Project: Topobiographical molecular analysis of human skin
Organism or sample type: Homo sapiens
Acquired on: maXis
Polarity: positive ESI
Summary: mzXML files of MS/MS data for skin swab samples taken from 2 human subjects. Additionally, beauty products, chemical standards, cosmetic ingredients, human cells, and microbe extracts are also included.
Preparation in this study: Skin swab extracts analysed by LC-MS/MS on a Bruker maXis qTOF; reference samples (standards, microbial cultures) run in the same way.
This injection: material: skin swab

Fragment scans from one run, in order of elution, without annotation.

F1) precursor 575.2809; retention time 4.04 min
134.088 (5), 155.100 (6), 157.072 (6), 157.110 (7), 175.156 (6), 179.003 (6), 227.164 (5), 253.012 (7), 261.108 (51), 262.112 (8), 298.162 (5), 329.014 (5), 333.216 (5), 337.105 (100), 337.195 (6), 338.109 (35), 339.058 (7), 339.193 (5), 340.077 (10), 340.198 (6), 358.083 (14), 386.235 (5), 430.109 (5), 457.730 (6), 460.163 (5), 487.883 (6), 499.164 (5), 572.481 (5)

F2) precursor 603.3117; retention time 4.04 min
141.056 (5), 154.099 (4), 159.072 (4), 178.998 (4), 186.105 (5), 201.106 (4), 221.127 (4), 225.156 (5), 261.107 (27), 262.109 (7), 262.931 (5), 287.168 (5), 295.158 (4), 309.190 (5), 313.175 (5), 331.185 (4), 363.186 (5), 363.240 (4), 365.135 (100), 365.232 (6), 366.135 (26), 367.137 (6), 383.099 (6), 396.093 (4), 396.224 (4), 456.298 (5), 557.335 (6), 585.522 (5)

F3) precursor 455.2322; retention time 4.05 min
121.100 (43), 125.101 (29), 149.071 (30), 161.095 (30), 163.074 (32), 164.987 (30), 171.119 (30), 185.117 (30), 197.052 (29), 214.085 (30), 218.124 (34), 239.134 (30), 250.970 (34), 258.104 (67), 261.108 (100), 285.093 (32), 297.071 (29), 314.185 (30), 315.137 (29), 320.159 (34), 328.160 (30), 334.090 (52), 381.206 (28), 419.202 (28), 439.246 (37), 453.207 (79), 453.260 (67), 453.309 (38)

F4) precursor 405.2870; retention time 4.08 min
110.062 (4), 125.095 (19), 140.028 (4), 140.068 (4), 171.101 (31), 172.110 (5), 189.115 (16), 199.133 (4), 203.135 (4), 216.100 (4), 217.143 (58), 218.146 (11), 227.126 (32), 228.134 (7), 245.138 (78), 246.137 (18), 286.115 (4), 287.140 (6), 295.190 (5), 297.105 (4), 297.129 (4), 313.190 (9), 347.113 (4), 369.226 (38), 370.236 (4), 387.237 (100), 388.238 (28), 403.211 (5)

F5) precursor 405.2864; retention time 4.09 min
93.070 (6), 107.085 (8), 125.095 (11), 144.109 (8), 163.077 (8), 171.102 (16), 189.113 (15), 190.119 (6), 199.132 (12), 217.143 (86), 218.148 (8), 222.086 (6), 227.127 (29), 228.131 (10), 245.139 (100), 246.143 (15), 258.101 (10), 259.114 (6), 283.126 (6), 290.162 (6), 313.194 (9), 365.138 (7), 369.225 (44), 370.227 (8), 371.209 (9), 387.236 (90), 388.244 (22), 390.950 (7)

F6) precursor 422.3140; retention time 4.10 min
121.042 (6), 160.896 (7), 189.104 (6), 205.084 (6), 213.114 (7), 217.144 (6), 225.095 (6), 227.119 (9), 228.085 (6), 237.124 (7), 245.136 (21), 246.146 (7), 258.104 (13), 260.098 (7), 261.108 (100), 262.112 (17), 266.119 (7), 300.156 (6), 302.134 (6), 305.117 (8), 363.338 (7), 369.226 (12), 387.241 (11), 388.240 (11), 408.223 (7), 419.198 (13), 419.244 (9), 420.233 (14)

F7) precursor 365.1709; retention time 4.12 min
105.033 (45), 106.079 (45), 119.073 (47), 124.076 (51), 164.915 (49), 167.068 (70), 177.092 (47), 179.066 (43), 183.105 (57), 191.108 (45), 193.128 (55), 211.101 (60), 289.065 (47), 294.131 (51), 299.155 (51), 301.826 (45), 313.241 (47), 323.086 (81), 331.257 (51), 337.208 (45), 344.104 (45), 346.192 (51), 346.664 (53), 350.179 (45), 363.147 (51), 363.178 (77), 363.210 (100), 363.243 (45)

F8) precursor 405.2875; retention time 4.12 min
125.097 (5), 126.098 (4), 143.110 (4), 149.096 (2), 171.100 (9), 189.112 (4), 193.121 (5), 199.134 (8), 211.131 (2), 217.142 (20), 218.144 (4), 227.127 (26), 227.167 (2), 228.128 (3), 245.138 (35), 246.142 (4), 248.137 (2), 285.170 (2), 293.210 (4), 313.197 (3), 367.249 (2), 369.227 (25), 370.231 (7), 387.237 (100), 388.241 (17), 389.243 (6), 403.198 (2), 403.241 (3)

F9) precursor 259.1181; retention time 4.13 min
117.090 (48), 118.099 (57), 139.111 (50), 147.118 (50), 163.072 (100), 164.081 (57), 165.083 (88), 167.143 (36), 179.013 (67), 187.110 (48), 193.128 (45), 197.080 (50), 218.077 (52), 219.100 (50), 227.161 (60), 243.098 (60), 246.071 (45), 257.089 (55), 257.132 (64)

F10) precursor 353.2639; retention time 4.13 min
101.061 (25), 108.085 (24), 121.095 (23), 124.080 (24), 127.075 (24), 132.100 (24), 143.090 (25), 153.098 (23), 154.059 (24), 157.100 (30), 164.066 (28), 177.119 (27), 180.148 (23), 181.081 (26), 209.122 (25), 234.075 (33), 249.108 (27), 258.101 (25), 259.194 (25), 267.168 (25), 268.088 (27), 280.066 (28), 309.040 (24), 311.077 (27), 326.113 (30), 335.181 (34), 346.165 (25), 351.215 (100)

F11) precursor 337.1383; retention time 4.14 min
105.035 (64), 105.068 (74), 123.083 (56), 125.096 (62), 128.061 (59), 135.117 (64), 139.115 (59), 146.109 (59), 149.063 (74), 177.124 (56), 204.154 (69), 215.145 (59), 220.125 (74), 221.106 (92), 221.162 (59), 231.167 (56), 234.118 (56), 235.126 (62), 240.248 (59), 247.088 (56), 256.267 (69), 276.732 (62), 277.079 (59), 296.044 (56), 297.057 (56), 301.180 (59), 305.711 (77), 335.192 (100)

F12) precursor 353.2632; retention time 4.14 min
92.976 (51), 113.059 (47), 117.066 (49), 119.084 (49), 123.037 (58), 126.026 (47), 129.069 (51), 139.115 (53), 155.001 (49), 187.110 (49), 210.120 (56), 217.097 (58), 220.083 (53), 223.133 (49), 239.109 (49), 243.209 (49), 248.130 (51), 259.201 (53), 268.176 (67), 287.195 (51), 295.049 (58), 308.166 (51), 312.039 (49), 321.202 (51), 334.219 (87), 336.212 (87), 351.174 (53), 351.216 (100)

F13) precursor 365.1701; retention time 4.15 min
96.993 (80), 105.070 (90), 106.038 (80), 123.039 (77), 142.871 (100), 143.040 (73), 146.097 (90), 149.059 (77), 156.152 (87), 165.079 (77), 167.067 (77), 168.076 (83), 181.084 (70), 184.125 (77), 191.086 (73), 198.058 (77), 212.146 (73), 243.093 (77), 251.130 (70), 258.110 (90), 292.728 (87), 293.160 (77), 302.361 (87), 305.144 (77), 319.057 (77), 353.106 (90), 353.244 (90), 363.219 (80)

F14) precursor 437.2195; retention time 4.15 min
93.045 (19), 117.090 (18), 119.049 (21), 121.102 (22), 143.109 (24), 145.101 (21), 155.026 (18), 167.126 (22), 176.096 (21), 200.109 (20), 211.133 (19), 255.199 (23), 275.091 (47), 278.113 (20), 303.126 (22), 351.140 (20), 369.160 (18), 377.159 (41), 391.205 (30), 403.284 (21), 404.232 (22), 408.769 (20), 417.226 (22), 423.291 (21), 432.459 (22), 435.174 (29), 435.273 (100), 435.355 (19)

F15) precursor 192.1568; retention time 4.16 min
85.924 (7), 91.054 (20), 92.056 (6), 93.059 (6), 100.080 (7), 105.032 (7), 110.006 (5), 118.973 (7), 119.048 (100), 120.053 (18), 123.037 (6), 127.061 (8), 131.087 (5), 133.100 (6), 147.019 (7), 148.077 (5), 149.056 (5), 171.025 (5), 175.082 (6), 176.094 (6), 179.993 (6), 185.098 (6)

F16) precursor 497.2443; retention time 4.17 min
120.093 (4), 135.112 (4), 137.100 (5), 139.110 (6), 153.015 (5), 159.110 (5), 192.148 (5), 194.005 (5), 219.138 (4), 221.153 (5), 235.080 (5), 235.136 (4), 238.089 (4), 251.161 (5), 257.156 (5), 261.109 (100), 262.115 (12), 267.184 (4), 285.076 (4), 325.105 (4), 337.113 (14), 406.188 (4), 406.272 (4), 437.178 (6), 440.367 (4), 476.255 (4), 486.272 (5), 495.332 (5)

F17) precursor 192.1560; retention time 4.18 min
100.991 (12), 105.032 (45), 118.045 (12), 119.049 (100), 120.054 (22), 121.041 (17), 121.970 (13), 123.046 (14), 123.121 (12), 125.030 (13), 133.100 (9), 134.925 (10), 135.120 (13), 139.979 (10), 141.967 (14), 145.066 (12), 149.105 (13), 149.963 (14), 151.070 (14), 155.088 (14), 167.976 (17), 173.041 (10), 175.150 (19), 176.120 (15), 177.095 (13), 177.129 (10), 184.085 (10), 185.108 (12)

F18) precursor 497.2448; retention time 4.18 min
86.073 (4), 115.051 (6), 117.068 (5), 127.070 (4), 127.111 (4), 151.041 (4), 177.103 (4), 185.118 (4), 197.010 (4), 214.120 (4), 217.100 (5), 235.803 (7), 259.094 (7), 261.109 (100), 261.154 (4), 262.113 (12), 282.173 (4), 288.062 (4), 301.087 (4), 305.096 (4), 311.183 (4), 337.103 (17), 343.713 (4), 361.215 (4), 437.172 (6), 461.332 (7), 489.760 (4), 495.194 (5)

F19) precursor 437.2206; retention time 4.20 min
93.074 (11), 105.066 (8), 107.085 (9), 109.065 (9), 119.084 (8), 123.078 (8), 139.047 (9), 151.112 (8), 153.052 (9), 154.062 (10), 155.048 (8), 181.088 (11), 226.089 (9), 235.134 (39), 295.149 (12), 305.169 (9), 317.136 (44), 375.213 (9), 376.134 (10), 377.157 (100), 378.156 (27), 383.236 (9), 402.257 (9), 416.309 (9), 423.201 (9), 424.155 (10), 435.176 (12), 435.267 (74)

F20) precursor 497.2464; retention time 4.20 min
105.072 (6), 117.061 (5), 127.118 (5), 153.088 (7), 161.118 (5), 175.037 (6), 177.164 (5), 181.117 (5), 194.099 (6), 221.110 (8), 249.146 (6), 255.123 (7), 259.095 (22), 261.110 (100), 262.111 (14), 263.102 (7), 267.165 (6), 285.184 (6), 303.133 (7), 313.108 (5), 337.102 (11), 341.670 (6), 355.134 (6), 363.232 (7), 393.169 (5), 395.176 (6), 479.297 (5), 480.328 (6)

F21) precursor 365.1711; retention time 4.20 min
97.060 (45), 118.047 (43), 121.095 (35), 123.049 (40), 163.110 (35), 165.088 (35), 167.064 (37), 172.080 (50), 185.130 (40), 189.126 (35), 191.083 (35), 231.131 (40), 233.145 (37), 241.884 (42), 243.101 (65), 246.117 (37), 266.142 (35), 286.088 (37), 286.115 (43), 294.158 (37), 307.148 (47), 317.064 (43), 319.160 (35), 321.102 (42), 329.216 (38), 346.268 (40), 363.208 (100), 363.277 (37)

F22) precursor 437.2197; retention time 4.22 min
147.080 (15), 148.116 (12), 150.060 (11), 157.107 (11), 183.099 (10), 197.133 (10), 204.984 (10), 206.073 (11), 215.200 (11), 226.077 (11), 227.130 (13), 235.131 (34), 245.136 (12), 246.145 (15), 247.143 (16), 290.155 (10), 293.137 (11), 295.156 (24), 298.107 (11), 309.956 (10), 317.135 (23), 377.157 (100), 378.162 (23), 381.152 (10), 396.287 (10), 416.243 (12), 434.210 (11), 435.273 (25)

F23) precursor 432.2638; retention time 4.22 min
94.074 (4), 107.081 (6), 109.067 (4), 125.099 (6), 129.061 (5), 135.080 (7), 142.080 (6), 147.116 (5), 171.103 (16), 189.112 (5), 211.078 (4), 227.128 (66), 228.131 (14), 234.084 (5), 235.132 (51), 236.134 (15), 245.138 (100), 246.142 (13), 295.153 (20), 296.161 (8), 352.124 (5), 395.275 (5), 397.221 (24), 398.222 (8), 415.232 (78), 416.236 (14), 417.233 (7), 430.267 (5)

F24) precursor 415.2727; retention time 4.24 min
97.104 (9), 105.072 (5), 125.096 (38), 137.100 (6), 143.108 (8), 149.061 (5), 153.091 (8), 165.064 (5), 167.042 (5), 171.101 (49), 172.104 (8), 175.112 (9), 177.172 (6), 189.111 (32), 191.138 (6), 221.834 (5), 227.099 (5), 227.127 (100), 227.170 (5), 228.129 (13), 229.132 (8), 245.137 (10), 259.092 (5), 294.131 (5), 379.246 (7), 397.224 (28), 398.225 (9), 399.239 (8)

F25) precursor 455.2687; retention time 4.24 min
107.084 (29), 109.064 (37), 120.084 (34), 138.022 (36), 167.093 (31), 173.046 (33), 175.148 (31), 211.096 (56), 239.125 (100), 245.074 (33), 245.132 (56), 246.149 (38), 261.106 (41), 265.141 (33), 267.121 (67), 273.096 (52), 289.079 (30), 291.118 (34), 334.141 (31), 340.190 (30), 357.153 (34), 380.780 (31), 383.164 (48), 386.290 (31), 419.264 (31), 445.242 (30), 453.200 (40), 453.250 (36)

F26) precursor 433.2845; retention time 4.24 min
107.084 (3), 121.104 (2), 125.098 (4), 162.068 (2), 171.102 (11), 172.104 (3), 173.104 (3), 175.109 (3), 189.110 (3), 211.141 (2), 227.083 (2), 227.128 (56), 228.131 (10), 230.140 (2), 235.131 (5), 239.124 (3), 245.138 (100), 245.843 (2), 246.140 (18), 247.138 (2), 270.107 (2), 397.223 (32), 398.227 (6), 415.233 (45), 416.236 (12), 417.236 (2), 431.267 (7)

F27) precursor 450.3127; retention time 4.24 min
93.042 (7), 107.089 (6), 111.079 (8), 121.038 (7), 125.095 (18), 137.096 (5), 139.048 (6), 153.089 (8), 171.098 (8), 173.858 (5), 199.109 (6), 221.079 (5), 227.129 (53), 228.129 (5), 245.030 (6), 245.138 (100), 246.145 (6), 267.142 (6), 280.132 (6), 285.103 (6), 299.162 (6), 322.969 (5), 375.267 (6), 397.223 (17), 398.227 (16), 415.230 (41), 416.238 (27), 432.265 (6)

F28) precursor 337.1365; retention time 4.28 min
112.959 (31), 130.884 (28), 131.083 (35), 132.081 (35), 141.092 (31), 151.090 (29), 153.066 (31), 157.080 (36), 160.987 (33), 172.931 (28), 177.124 (31), 195.114 (40), 209.064 (33), 221.094 (29), 221.115 (31), 233.127 (29), 236.106 (36), 245.074 (32), 289.221 (31), 293.075 (36), 301.205 (28), 302.161 (32), 309.148 (44), 320.170 (31), 321.144 (29), 325.163 (32), 335.181 (54), 335.217 (100)

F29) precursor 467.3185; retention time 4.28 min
93.070 (46), 105.034 (68), 107.087 (52), 121.039 (100), 139.044 (48), 147.123 (48), 177.124 (46), 199.151 (44), 213.059 (44), 213.187 (44), 233.082 (48), 242.129 (52), 245.078 (46), 249.976 (48), 261.112 (66), 311.151 (46), 335.225 (48), 338.663 (48), 342.145 (46), 351.181 (46), 351.210 (48), 392.249 (46), 405.280 (46), 431.282 (50), 449.255 (74), 451.270 (46), 453.250 (50), 465.268 (82)

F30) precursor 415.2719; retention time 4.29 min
107.050 (9), 117.053 (10), 125.095 (28), 126.102 (15), 133.105 (9), 157.085 (10), 171.102 (74), 172.099 (15), 189.111 (16), 193.123 (9), 211.171 (13), 227.126 (100), 228.139 (13), 235.135 (19), 255.149 (10), 258.130 (10), 261.102 (13), 277.205 (14), 295.154 (16), 297.105 (11), 319.210 (10), 361.268 (13), 379.257 (13), 379.289 (11), 380.253 (13), 381.187 (13), 397.223 (38), 400.251 (10)

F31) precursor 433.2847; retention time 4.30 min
93.071 (4), 95.049 (2), 97.101 (4), 107.086 (5), 109.065 (2), 125.095 (8), 153.091 (2), 171.102 (8), 172.103 (3), 175.113 (3), 189.111 (6), 227.053 (2), 227.128 (90), 228.130 (11), 229.132 (4), 234.127 (2), 245.138 (58), 246.146 (13), 247.140 (2), 261.144 (3), 397.221 (37), 398.225 (11), 399.225 (4), 414.971 (2), 415.233 (100), 416.235 (22), 417.240 (3), 418.246 (3)

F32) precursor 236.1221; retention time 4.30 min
97.068 (8), 105.033 (28), 115.076 (6), 117.090 (11), 118.099 (6), 123.042 (6), 135.080 (6), 135.119 (6), 153.027 (5), 155.068 (5), 163.075 (100), 171.037 (6), 171.101 (9), 180.135 (5), 191.157 (7), 193.161 (6), 194.124 (7), 196.018 (8), 198.041 (6), 206.071 (7), 209.050 (11), 219.177 (7), 225.102 (6), 227.057 (4), 227.089 (6), 228.143 (6), 234.081 (18)

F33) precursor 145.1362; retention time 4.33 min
103.075 (100), 104.078 (10), 105.082 (10), 109.101 (40), 110.101 (11), 115.074 (16), 116.085 (13), 117.091 (46), 117.111 (15), 118.089 (9), 121.966 (9), 122.016 (9), 125.988 (12), 127.110 (22), 130.078 (10), 131.965 (10), 132.056 (9), 141.047 (11)

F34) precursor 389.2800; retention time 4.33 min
86.084 (25), 93.044 (30), 121.039 (67), 123.075 (24), 139.051 (100), 142.154 (25), 155.109 (27), 159.055 (24), 183.109 (24), 201.114 (25), 227.089 (24), 232.078 (27), 240.143 (25), 247.086 (37), 257.143 (28), 259.211 (32), 260.120 (23), 272.137 (23), 278.127 (26), 284.259 (27), 288.204 (23), 294.145 (24), 321.177 (39), 325.170 (26), 333.204 (30), 363.200 (34), 367.173 (23), 370.089 (25)

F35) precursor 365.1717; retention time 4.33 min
96.993 (22), 110.975 (25), 123.050 (25), 124.990 (21), 126.981 (21), 133.100 (21), 135.050 (24), 137.026 (20), 147.087 (36), 159.120 (23), 160.989 (22), 183.070 (40), 205.130 (22), 211.128 (24), 223.132 (23), 224.135 (21), 230.092 (21), 242.095 (26), 243.097 (55), 264.106 (21), 285.191 (25), 323.072 (28), 327.188 (33), 345.189 (48), 347.194 (31), 347.865 (21), 348.255 (27), 363.210 (100)

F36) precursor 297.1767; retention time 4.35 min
84.882 (6), 91.050 (6), 107.049 (100), 108.052 (23), 115.965 (5), 119.084 (5), 125.135 (6), 133.063 (13), 137.096 (6), 139.078 (7), 140.115 (5), 157.150 (6), 159.077 (7), 161.138 (6), 175.105 (6), 199.154 (6), 218.118 (6), 230.004 (7), 234.121 (6), 236.179 (5), 237.109 (7), 241.034 (5), 259.207 (6), 277.226 (6), 278.208 (6), 280.199 (7), 295.194 (7), 295.220 (8)

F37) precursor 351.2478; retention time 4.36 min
95.049 (51), 105.035 (51), 128.989 (73), 133.826 (57), 141.090 (89), 148.830 (62), 157.124 (68), 171.116 (65), 195.139 (54), 209.107 (54), 225.089 (54), 231.127 (65), 235.141 (70), 240.097 (54), 241.121 (62), 245.151 (70), 251.156 (68), 253.135 (68), 276.164 (73), 293.177 (68), 295.127 (57), 314.820 (73), 315.187 (57), 319.714 (59), 324.124 (84), 331.198 (92), 348.299 (57), 349.195 (100)

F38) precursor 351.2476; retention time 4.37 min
95.051 (60), 96.089 (69), 122.104 (54), 133.091 (60), 142.076 (57), 142.980 (60), 161.095 (80), 182.991 (63), 187.069 (60), 189.033 (83), 189.074 (60), 195.103 (57), 201.086 (57), 228.818 (60), 257.076 (66), 260.082 (77), 288.113 (69), 289.177 (63), 291.182 (66), 295.274 (66), 305.169 (57), 313.189 (63), 316.668 (57), 329.223 (66), 333.172 (57), 342.199 (57), 349.161 (71), 349.197 (100)

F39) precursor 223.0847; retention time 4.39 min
107.046 (13), 109.100 (12), 110.975 (13), 117.017 (13), 118.993 (13), 121.010 (12), 130.966 (12), 133.012 (13), 135.117 (12), 139.021 (13), 151.025 (14), 151.117 (13), 153.000 (13), 155.068 (13), 163.113 (14), 169.086 (14), 176.120 (13), 179.000 (13), 182.096 (14), 185.098 (13), 191.003 (26), 194.105 (15), 201.075 (13), 202.102 (14), 207.032 (100), 208.028 (19), 209.011 (26), 210.037 (13)

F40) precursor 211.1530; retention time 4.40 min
92.058 (14), 95.048 (13), 105.033 (35), 105.071 (11), 107.085 (10), 120.089 (11), 121.104 (9), 125.981 (10), 131.080 (11), 132.995 (9), 135.117 (16), 147.123 (9), 149.059 (100), 149.102 (9), 150.061 (15), 150.119 (9), 151.113 (20), 152.116 (9), 157.099 (21), 163.113 (10), 175.150 (10), 177.098 (11), 181.014 (9), 186.089 (9), 193.121 (33), 202.114 (11), 205.107 (13), 209.154 (22)

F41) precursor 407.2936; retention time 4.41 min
97.036 (15), 121.039 (100), 131.082 (16), 139.049 (55), 171.103 (15), 172.098 (14), 177.002 (14), 179.106 (14), 183.069 (14), 191.146 (16), 197.152 (18), 223.121 (16), 223.998 (15), 229.142 (17), 231.182 (20), 233.150 (15), 235.135 (19), 250.016 (16), 253.116 (18), 255.126 (16), 269.210 (15), 304.068 (16), 327.177 (14), 367.176 (25), 371.245 (18), 387.241 (20), 389.249 (34), 405.225 (32)

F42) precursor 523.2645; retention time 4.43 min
136.989 (33), 153.092 (44), 163.067 (33), 165.138 (34), 167.044 (34), 179.003 (41), 187.146 (33), 199.106 (34), 206.113 (33), 225.139 (33), 229.070 (32), 256.853 (37), 285.150 (34), 297.112 (38), 299.144 (36), 309.036 (34), 319.114 (34), 320.251 (34), 359.154 (37), 471.233 (33), 499.164 (33), 507.498 (34), 507.998 (33), 513.210 (40), 520.299 (51), 521.239 (51), 521.302 (63), 521.350 (100)

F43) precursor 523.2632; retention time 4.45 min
91.056 (48), 136.050 (59), 137.033 (59), 143.085 (48), 144.076 (100), 149.054 (50), 159.097 (50), 160.986 (65), 163.077 (50), 181.124 (74), 205.124 (59), 205.161 (52), 222.792 (61), 237.155 (50), 261.109 (87), 279.052 (52), 311.219 (70), 325.213 (80), 365.129 (91), 373.205 (67), 429.232 (67), 463.195 (98), 487.281 (50), 498.489 (57), 520.356 (67), 521.230 (65), 521.291 (91), 521.343 (52)

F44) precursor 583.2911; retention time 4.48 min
105.070 (67), 124.080 (28), 128.063 (33), 129.067 (29), 146.093 (33), 159.075 (29), 189.082 (28), 207.069 (29), 212.137 (28), 225.089 (28), 229.155 (30), 252.197 (32), 267.161 (51), 275.127 (28), 327.235 (29), 347.148 (39), 390.034 (28), 390.227 (30), 393.159 (29), 411.257 (28), 411.822 (30), 432.132 (28), 523.218 (33), 525.202 (33), 560.659 (33), 563.318 (29), 565.365 (29), 581.354 (100)

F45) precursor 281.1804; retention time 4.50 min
105.033 (14), 107.049 (100), 115.053 (17), 117.071 (24), 121.061 (16), 123.045 (24), 129.069 (15), 131.052 (33), 131.085 (31), 133.064 (88), 135.046 (17), 141.068 (25), 143.087 (15), 147.079 (33), 157.099 (14), 161.092 (19), 161.136 (14), 171.117 (17), 187.110 (36), 198.069 (19), 199.076 (39), 200.079 (15), 211.075 (87), 212.079 (21), 213.091 (29), 225.092 (30), 226.097 (16), 239.104 (55)

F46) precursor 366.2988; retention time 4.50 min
95.084 (7), 109.105 (6), 114.052 (7), 121.065 (6), 124.116 (7), 133.105 (6), 143.106 (7), 147.051 (8), 147.115 (11), 158.081 (11), 160.074 (8), 170.085 (13), 176.141 (7), 177.127 (7), 181.113 (7), 191.067 (8), 203.175 (8), 210.111 (7), 226.086 (7), 243.095 (7), 255.113 (7), 294.066 (8), 305.203 (9), 321.160 (7), 347.665 (8), 348.253 (100), 349.253 (20), 350.262 (10)

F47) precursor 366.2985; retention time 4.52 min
91.059 (9), 95.084 (8), 97.066 (8), 109.071 (8), 115.059 (10), 117.073 (8), 126.046 (11), 142.095 (9), 151.144 (9), 156.065 (10), 158.081 (18), 170.084 (17), 179.045 (9), 189.087 (8), 199.095 (8), 209.087 (9), 220.123 (9), 243.102 (12), 277.136 (9), 280.189 (10), 293.177 (9), 293.211 (9), 320.257 (12), 348.253 (100), 349.258 (25), 349.305 (9), 350.261 (12), 359.426 (8)

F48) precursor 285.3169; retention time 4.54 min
106.083 (11), 107.050 (11), 107.087 (11), 109.098 (17), 133.095 (11), 134.017 (14), 145.121 (9), 151.112 (10), 160.991 (9), 167.155 (9), 178.997 (17), 184.125 (11), 191.066 (10), 201.179 (10), 203.181 (10), 211.018 (10), 225.059 (10), 240.232 (100), 241.235 (21), 247.238 (17), 249.149 (10), 250.183 (12), 252.051 (9), 256.160 (13), 263.121 (10), 265.160 (13), 266.223 (10), 269.053 (10)

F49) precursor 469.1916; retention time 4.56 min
105.068 (26), 107.086 (24), 116.997 (24), 117.042 (31), 121.102 (27), 143.109 (24), 189.167 (32), 195.095 (26), 209.122 (28), 224.120 (26), 233.077 (41), 240.075 (26), 243.095 (27), 261.110 (100), 271.112 (28), 283.153 (27), 378.045 (27), 399.245 (37), 412.290 (29), 417.117 (24), 427.191 (29), 435.265 (24), 435.333 (26), 437.784 (24), 449.260 (28), 451.318 (26), 467.229 (36), 467.278 (88)

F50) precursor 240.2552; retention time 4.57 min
103.056 (7), 105.034 (53), 107.037 (7), 109.063 (7), 109.100 (6), 125.097 (7), 126.033 (6), 135.110 (8), 139.115 (8), 150.036 (7), 157.100 (7), 158.056 (8), 161.936 (8), 163.074 (100), 164.051 (8), 164.080 (22), 165.081 (9), 165.132 (7), 183.171 (7), 184.180 (5), 189.057 (6), 200.131 (7), 207.114 (7), 210.103 (8), 218.106 (9), 219.132 (10), 221.121 (7), 223.180 (7)

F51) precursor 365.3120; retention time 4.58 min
93.042 (39), 120.073 (35), 121.038 (35), 123.079 (37), 125.096 (46), 128.847 (37), 139.118 (46), 145.100 (43), 153.020 (48), 159.077 (44), 170.085 (35), 173.135 (57), 181.124 (37), 185.122 (41), 214.099 (57), 233.148 (44), 243.109 (50), 262.212 (59), 286.172 (43), 323.078 (100), 325.148 (37), 329.184 (85), 345.125 (43), 347.257 (44), 348.228 (41), 348.265 (37), 363.211 (43), 363.257 (39)
